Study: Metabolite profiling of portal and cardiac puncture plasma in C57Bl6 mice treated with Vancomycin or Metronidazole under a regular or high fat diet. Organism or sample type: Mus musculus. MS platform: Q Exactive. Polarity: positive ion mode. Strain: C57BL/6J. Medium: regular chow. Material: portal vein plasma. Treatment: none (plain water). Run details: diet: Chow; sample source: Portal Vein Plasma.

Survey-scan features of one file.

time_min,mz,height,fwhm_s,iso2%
1.91,133.064,1.1e6,2,-
1.91,237.147,1.0e6,5,-
1.91,394.350,6.6e5,2,-
1.91,583.251,6.6e5,2,-
1.91,613.260,5.2e5,3,-
1.91,336.323,4.9e5,1,-
1.91,97.064,4.4e5,3,-
1.91,210.111,4.1e5,3,-
1.91,464.215,3.3e5,1,-
1.91,306.189,3.1e5,3,-
1.91,159.937,3.0e5,2,-
1.92,255.111,2.1e6,3,-
1.92,408.366,7.4e5,2,-
1.92,233.173,5.6e5,2,-
1.92,149.095,5.3e5,3,-
1.92,109.064,4.7e5,2,-
1.92,224.036,4.5e5,2,-
1.92,344.150,3.4e5,2,-
1.92,347.158,3.1e5,2,-
1.92,371.121,2.7e5,2,-
1.92,294.189,1.4e6,2,-
1.92,209.116,1.3e6,6,-
1.92,257.137,1.0e6,6,-
1.92,247.189,9.6e5,2,-
1.92,139.075,9.5e5,8,-
1.92,380.334,9.5e5,2,-
1.92,303.178,6.8e5,4,-
1.92,191.106,6.3e5,4,-
1.92,167.106,5.9e5,6,-
1.92,205.106,5.1e5,2,-
1.92,482.226,4.4e5,2,-
1.92,731.521,4.3e5,1,-
1.92,215.163,4.3e5,2,-
1.92,163.041,4.3e5,1,-
1.92,225.147,4.0e5,1,-
1.92,223.168,3.7e5,2,-
1.92,422.381,3.5e5,1,-
1.92,318.134,3.0e5,2,-
1.93,498.286,2.5e6,2,-
1.93,253.118,2.4e6,2,-
1.93,480.275,2.1e6,2,-
1.93,234.132,2.0e6,2,-
1.93,244.189,2.0e6,2,-
1.93,289.162,1.8e6,2,-
1.93,668.454,1.2e6,2,-
1.93,226.179,1.2e6,3,-
1.93,280.173,1.2e6,2,-
1.93,203.090,1.0e6,6,-
1.93,263.147,9.8e5,2,-
1.93,700.566,8.1e5,2,-
1.93,316.135,7.2e5,4,-
1.93,211.168,6.8e5,2,-
1.93,389.266,6.3e5,3,-
1.93,784.658,5.2e5,2,-
1.93,424.360,4.0e5,2,-
1.93,452.392,3.9e5,2,-
1.93,559.170,3.6e5,2,-
1.93,299.145,3.3e5,3,-
1.93,363.308,3.2e5,2,-
1.93,198.075,3.2e5,2,-
1.93,154.085,2.8e5,2,-
1.93,212.163,2.8e5,2,-
1.93,375.152,2.8e5,2,-
1.93,221.152,2.6e5,2,-
1.93,200.091,2.5e5,1,-
1.93,275.147,2.4e5,2,-
1.93,229.178,2.4e5,2,-
1.93,205.142,2.3e5,2,-
1.93,615.428,2.7e6,2,-
1.93,357.276,2.1e6,2,-
1.93,389.151,2.1e6,2,12
1.93,301.116,1.9e6,2,-
1.93,424.303,1.9e6,2,-
1.93,76.272,1.8e6,2,-
1.93,410.324,1.7e6,2,-
1.93,220.117,1.7e6,2,-
1.93,333.142,1.5e6,2,-
1.93,407.276,1.2e6,2,-
1.93,391.281,1.1e6,3,-
1.93,370.059,1.1e6,2,-
1.93,386.140,1.1e6,3,-
1.93,76.271,1.1e6,2,-
1.93,181.025,8.9e5,3,-
1.93,755.553,7.4e5,2,-
1.93,645.287,6.1e5,2,-
1.93,76.384,6.0e5,2,-
1.93,708.445,5.4e5,2,-
1.93,190.143,5.3e5,3,-
1.93,167.046,5.2e5,2,-
1.93,193.158,5.1e5,2,-
1.93,353.245,4.5e5,2,-
1.93,528.231,3.8e5,2,-
1.93,175.147,3.8e5,2,-
1.93,344.094,3.7e5,2,-
1.93,209.152,3.4e5,3,-
1.93,371.255,3.4e5,2,-
1.93,164.106,3.3e5,2,-
1.93,244.226,3.3e5,1,-
1.93,738.527,3.2e5,2,-
1.93,76.382,3.0e5,2,-
1.93,197.153,3.0e5,2,-
1.93,466.407,2.9e5,2,-
1.93,482.402,2.6e5,2,-
1.93,511.346,2.6e5,2,-
1.93,344.130,2.6e5,2,-
1.93,185.030,2.3e5,3,-
1.93,532.310,2.2e5,2,-
1.93,338.251,2.2e5,2,-
1.93,540.232,2.1e5,2,-
1.94,214.179,2.5e6,2,-
1.94,373.271,1.7e6,2,-
1.94,163.132,1.4e6,5,-
1.94,361.137,1.2e6,2,-
1.94,342.064,9.4e5,2,-
1.94,302.230,6.6e5,2,-
1.94,288.215,6.1e5,3,-
1.94,198.052,5.9e5,3,-
1.94,150.091,5.9e5,2,-
1.94,438.376,4.9e5,2,-
1.94,287.194,4.7e5,2,-
1.94,256.189,4.7e5,2,-
1.94,256.225,4.6e5,2,-
1.94,249.132,3.6e5,2,-
1.94,258.058,3.5e5,2,-
1.94,417.182,3.4e5,3,-
1.94,496.270,2.5e5,2,-
1.94,101.059,2.4e5,3,-
1.94,200.200,2.4e5,2,-
1.94,462.265,2.3e5,2,-
1.94,335.219,2.3e5,2,-
1.94,169.121,2.2e5,3,-
1.94,182.117,2.2e5,2,-
1.94,397.380,2.1e5,2,-
1.94,167.019,2.0e5,3,-
1.94,216.071,1.9e5,2,-
1.94,246.058,1.0e6,2,-
1.94,347.219,7.9e5,2,-
1.94,242.210,5.1e5,3,-
1.94,216.158,5.0e5,2,-
1.94,219.158,2.6e5,2,-
1.94,232.042,2.4e5,2,-
1.94,333.261,2.0e5,2,-
1.95,173.116,1.2e6,5,-
1.95,355.260,9.4e5,2,-
1.95,531.307,6.7e5,2,-
1.95,71.085,6.3e5,2,-
1.95,261.131,4.7e5,5,-
1.95,684.119,4.6e5,4,-
1.95,84.080,4.4e5,3,-
1.95,274.199,4.4e5,4,-
1.95,115.075,2.9e5,3,-
1.95,201.147,2.6e5,3,-
1.95,195.068,2.0e5,2,-
1.95,152.070,2.0e5,7,-
1.95,256.174,5.1e5,20,-
1.95,202.143,1.9e5,3,-
1.95,262.178,3.4e5,5,-
1.95,646.144,3.0e5,3,-
1.95,728.163,2.4e5,3,-
1.95,131.106,2.3e5,4,-
1.95,132.101,2.0e5,3,-
1.96,207.158,1.5e6,4,-
1.96,683.127,9.0e5,4,-
1.96,304.298,5.0e5,5,-
1.96,141.000,4.4e5,5,-
1.96,685.124,3.2e5,4,-
1.96,89.059,2.0e5,13,-
1.97,158.026,1.4e6,5,-
1.97,87.080,5.6e5,4,-
1.97,105.090,4.7e5,4,-
1.97,332.329,3.2e5,5,-
1.97,130.049,2.2e5,5,-
1.97,682.121,1.3e6,4,-
1.97,244.062,8.5e5,5,-
1.97,369.349,7.4e5,17,-
1.97,286.210,4.9e5,4,-
1.97,283.173,4.0e5,12,-
1.97,269.184,3.6e5,4,-
1.97,233.075,3.4e5,8,-
1.97,344.225,3.1e5,12,-
1.97,461.855,3.1e5,3,-
1.97,182.019,2.3e5,5,-
1.97,463.853,1.9e5,4,-
1.97,203.127,1.9e5,4,-
1.97,170.117,1.9e5,3,-
1.98,274.076,2.3e6,10,-
1.98,232.068,5.0e5,5,-
1.98,140.106,3.8e5,11,-
1.98,145.060,3.5e5,4,-
1.98,231.059,2.8e5,6,-
1.98,231.061,2.8e5,4,-
1.98,224.184,2.1e5,5,-
1.98,83.060,9.1e5,4,-
1.99,300.199,5.7e5,16,-
1.99,189.063,2.3e5,4,-
2.00,79.021,4.2e5,81,-
2.01,239.147,1.3e6,17,-
2.01,338.048,1.3e6,8,-
2.01,446.051,8.5e5,9,-
2.01,217.055,7.4e5,12,-
2.01,285.045,5.3e5,7,-
2.01,342.042,4.8e5,7,-
2.01,177.043,4.5e5,7,-
2.01,287.042,3.6e5,7,-
2.01,223.987,3.5e5,18,-
2.01,391.051,3.3e5,8,-
2.01,713.061,1.3e6,9,83
2.01,711.064,1.2e6,9,-
2.01,340.045,1.0e6,9,-
2.01,174.050,7.2e5,12,-
2.01,336.051,6.7e5,9,-
2.01,709.067,6.6e5,9,-
2.01,499.054,6.4e5,9,-
2.01,717.055,6.1e5,9,-
2.01,501.051,4.7e5,8,-
2.01,179.040,3.8e5,6,-
2.01,393.048,3.4e5,8,-
2.01,196.125,2.7e5,20,-
2.01,719.052,2.5e5,7,-
2.01,495.060,2.0e5,7,-
2.01,320.241,2.0e5,14,-
2.02,497.057,4.7e5,9,-
2.02,283.048,3.0e5,7,-
2.02,276.128,2.5e5,8,-
2.02,450.045,2.1e5,8,-
2.02,102.127,8.2e5,5,-
2.02,444.054,7.1e5,10,-
2.04,143.154,2.7e5,11,-
2.04,460.266,3.1e5,11,-
2.04,479.198,2.0e5,8,-
2.05,232.153,2.2e6,7,-
2.06,139.122,2.6e5,9,-
2.07,86.096,4.0e5,2,-
2.07,144.981,3.6e5,2,-
2.07,167.153,2.8e5,8,-
2.07,146.980,1.9e5,2,-
2.07,130.060,5.0e5,20,-
2.07,171.185,3.3e5,12,-
2.07,85.039,2.1e5,18,-
2.08,370.059,3.1e5,14,-
2.11,387.085,4.6e5,12,-
2.12,240.179,2.1e5,12,-
2.14,144.981,4.8e5,1,-
2.14,146.980,2.9e5,1,-
2.18,250.986,3.3e5,16,-
2.25,333.188,8.2e5,6,-
2.25,296.183,3.4e5,5,-
2.25,350.215,2.6e5,6,-
2.25,206.101,1.9e5,7,-
2.25,189.075,2.1e5,6,-
2.26,146.980,3.5e5,1,-
2.27,144.981,6.4e5,1,-
2.27,371.121,4.5e5,4,-
2.28,372.125,2.1e6,7,4
2.28,112.075,3.6e5,9,-
2.28,417.182,2.6e5,6,-
2.28,389.151,3.1e5,6,-
2.29,253.118,5.6e5,5,9
2.29,268.152,8.2e5,8,-
2.29,195.075,6.9e5,8,-
2.29,120.044,3.9e5,8,-
2.30,248.148,4.8e5,3,-
2.30,266.137,4.5e5,8,-
2.30,336.235,2.8e5,5,-
2.30,380.334,2.3e5,3,-
2.30,291.178,7.7e5,3,-
2.30,144.981,6.7e5,1,-
2.30,205.106,4.2e5,3,-
2.30,146.980,3.9e5,1,-
2.30,313.160,2.9e5,3,-
2.30,152.078,1.8e5,3,-
2.31,301.116,2.5e6,5,-
2.31,315.131,1.1e6,2,-
2.31,150.091,7.5e5,2,-
2.31,256.225,7.2e5,2,-
2.31,357.276,3.0e5,3,-
2.31,199.132,2.4e5,2,-
2.31,344.093,2.3e5,3,-
2.31,172.169,2.1e5,2,-
2.31,611.245,2.0e5,3,-
2.31,489.206,1.9e5,2,-
2.31,173.116,2.9e6,2,-
2.31,155.106,2.0e6,2,-
2.31,137.095,6.5e5,3,-
2.31,190.143,6.0e5,2,-
2.31,386.140,5.6e5,2,-
2.31,211.132,3.6e5,4,-
2.31,410.323,3.0e5,2,-
2.31,119.085,2.9e5,2,-
2.31,181.121,2.9e5,3,-
2.31,253.142,2.4e5,5,-
2.31,109.101,2.1e5,2,-
2.31,218.174,2.1e5,2,-
2.31,375.152,2.1e5,3,-
2.31,164.106,2.0e5,2,-
2.31,157.085,1.9e5,3,-
2.31,232.189,1.9e5,2,-
2.31,211.168,1.5e6,2,-
2.31,273.252,1.2e6,2,-
2.31,193.158,1.1e6,2,-
2.31,261.131,5.8e5,4,-
2.31,175.147,5.3e5,2,-
2.31,167.106,4.1e5,3,-
2.31,334.145,3.9e5,5,-
2.31,179.142,3.7e5,2,-
2.31,645.287,3.4e5,2,-
2.31,95.085,3.2e5,2,-
2.31,259.236,2.9e5,2,-
2.31,131.106,2.9e5,3,-
2.31,258.204,2.6e5,2,-
2.31,278.158,2.5e5,4,-
2.31,250.176,2.3e5,2,-
2.31,613.261,1.9e5,2,-
2.31,240.194,1.9e5,2,-
2.32,153.090,2.0e6,2,-
2.32,166.085,8.5e5,2,-
2.32,87.080,5.3e5,3,-
2.32,185.030,4.7e5,7,-
2.32,197.153,4.6e5,2,-
2.32,208.059,4.5e5,9,-
2.32,559.170,3.5e5,2,-
2.32,438.376,3.1e5,4,-
2.32,191.127,2.2e5,3,-
2.32,329.147,2.1e5,3,-
2.32,540.231,1.9e5,2,-
2.32,466.407,1.9e5,2,-
2.32,246.058,6.7e5,2,-
2.32,224.184,4.8e5,3,-
2.32,200.163,4.8e5,2,-
2.32,217.161,4.4e5,4,-
2.32,346.146,4.0e5,2,-
2.32,73.064,2.3e5,3,-
2.32,218.152,2.0e5,2,-
2.32,496.205,2.0e5,4,-
2.32,252.215,2.0e5,2,-
2.33,105.090,5.5e5,3,-
2.33,333.142,2.3e6,5,-
2.33,232.068,1.2e6,4,-
2.33,230.174,7.2e5,2,-
2.33,212.163,6.3e5,2,-
2.33,145.060,4.7e5,4,-
2.33,452.391,3.3e5,2,-
2.33,279.091,3.1e5,2,-
2.33,289.246,2.9e5,2,-
2.33,263.147,2.7e5,4,-
2.33,363.217,2.7e5,8,-
2.33,331.209,1.9e5,2,-
2.34,253.053,1.4e6,3,-
2.34,159.101,6.7e5,4,-
2.34,370.059,5.9e5,3,-
2.34,189.063,4.5e5,3,-
2.34,200.042,2.3e5,3,-
2.34,424.360,4.2e5,3,-
2.34,182.019,3.4e5,4,-
2.34,186.148,2.9e5,11,-
2.35,249.031,5.0e5,3,-
2.35,482.226,2.1e5,5,-
2.35,276.128,4.9e5,3,-
2.35,210.111,3.0e5,4,-
2.35,244.225,3.0e5,2,-
2.36,139.075,1.1e6,3,-
2.36,342.064,1.1e6,4,5
2.36,203.076,9.8e5,7,-
2.36,198.148,5.0e5,5,-
2.36,257.050,2.0e5,6,-
2.36,191.106,6.7e5,3,-
2.37,102.091,6.0e5,3,-
2.37,425.306,3.7e5,5,-
2.37,353.245,3.5e5,5,-
2.37,389.266,4.1e5,5,-
2.38,128.045,7.0e5,7,-
2.38,242.173,3.7e5,4,-
2.38,171.050,2.9e5,7,-
2.38,174.050,1.4e6,8,-
2.38,361.137,1.4e6,10,-
2.38,424.303,1.2e6,5,-
2.38,216.158,9.7e5,6,-
2.38,242.210,5.5e5,6,-
2.38,407.276,5.4e5,5,-
2.38,212.091,3.2e5,6,-
2.38,240.158,2.0e5,13,-
2.39,149.026,8.3e5,8,-
2.39,302.230,6.3e5,6,-
2.39,305.157,2.4e5,10,-
2.40,357.276,2.3e5,4,-
2.40,171.148,1.6e6,2,-
2.40,217.055,1.5e6,8,-
2.40,172.132,8.8e5,5,-
2.43,288.215,1.0e6,5,-
2.43,184.132,5.1e5,8,-
2.43,137.070,2.6e5,6,-
2.44,202.143,5.7e5,14,-
2.44,150.058,2.5e5,7,-
2.44,223.987,3.6e5,56,-
2.46,391.281,1.2e6,8,-
2.46,373.271,7.9e5,8,-
2.46,682.121,4.8e5,10,-
2.46,426.318,1.8e6,7,4
2.47,683.128,4.3e5,8,-
2.47,346.166,2.5e5,32,-
